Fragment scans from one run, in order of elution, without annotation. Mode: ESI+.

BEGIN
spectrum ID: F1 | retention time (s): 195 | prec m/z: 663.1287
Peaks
551.137;175
552.168;41
607.085;1000
608.132;293
END

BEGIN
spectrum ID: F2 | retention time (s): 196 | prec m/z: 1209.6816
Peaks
544.648;409
545.288;659
546.197;751
547.286;709
663.194;590
664.204;755
679.817;608
680.940;690
1172.733;353
1207.392;1000
END

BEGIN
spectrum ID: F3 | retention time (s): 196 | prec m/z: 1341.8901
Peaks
495.080;43
551.158;76
607.040;147
663.142;867
679.934;231
1325.001;1000
END

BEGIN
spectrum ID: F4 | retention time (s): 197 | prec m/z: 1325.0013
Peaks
439.134;35
495.089;227
551.143;267
607.242;383
663.073;1000
END

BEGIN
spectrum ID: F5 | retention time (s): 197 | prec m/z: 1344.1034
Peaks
551.182;85
607.150;158
608.121;66
663.121;1000
664.191;387
679.964;272
680.977;93
1325.017;745
1325.988;747
1327.115;143
END

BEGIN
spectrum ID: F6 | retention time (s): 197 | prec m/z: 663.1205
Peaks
551.100;174
552.177;53
607.143;1000
608.093;280
END

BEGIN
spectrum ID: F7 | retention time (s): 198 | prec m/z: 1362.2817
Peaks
401.182;103
419.160;78
697.466;32
699.309;1000
700.362;274
END

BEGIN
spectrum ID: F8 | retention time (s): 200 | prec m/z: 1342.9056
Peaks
495.074;47
551.131;83
607.059;153
663.172;1000
664.210;168
679.907;264
681.159;35
1324.979;870
1326.035;388
END

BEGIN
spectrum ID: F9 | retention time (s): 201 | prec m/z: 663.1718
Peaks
551.103;180
607.056;1000
608.119;121
END

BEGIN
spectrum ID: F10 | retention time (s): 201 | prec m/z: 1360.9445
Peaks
401.177;117
419.159;212
420.262;45
695.259;56
696.356;58
697.377;93
699.328;1000
1358.732;30
END

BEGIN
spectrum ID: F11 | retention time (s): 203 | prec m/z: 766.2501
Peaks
189.036;102
240.942;116
256.952;301
259.036;108
667.314;100
713.370;120
731.321;525
732.242;193
749.274;1000
750.267;408
END

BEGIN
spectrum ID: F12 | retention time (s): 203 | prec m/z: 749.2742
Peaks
256.935;132
409.276;109
517.141;153
529.220;130
543.394;101
668.082;95
689.230;122
713.236;169
731.287;1000
732.362;488
END

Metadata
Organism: Natronocalculus amylovorans
Instrument: LTQ XL
Preparation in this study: Freeze-dried biomass extracted by modified Bligh-Dyer, redissolved in hexane:isopropanol:water, analysed by normal-phase HPLC-ion trap MS (LTQ XL).
Study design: Intact polar lipids of halo(alkali)philic archaea from hypersaline lakes were profiled, one run per strain. The design is a survey of lipid composition across species, with no experimental treatment.
Sample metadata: material: archaeal biomass lipid extract; setting: hypersaline lake isolate
Title: Lipidome of archaea From Hypersaline Lakes2
Repository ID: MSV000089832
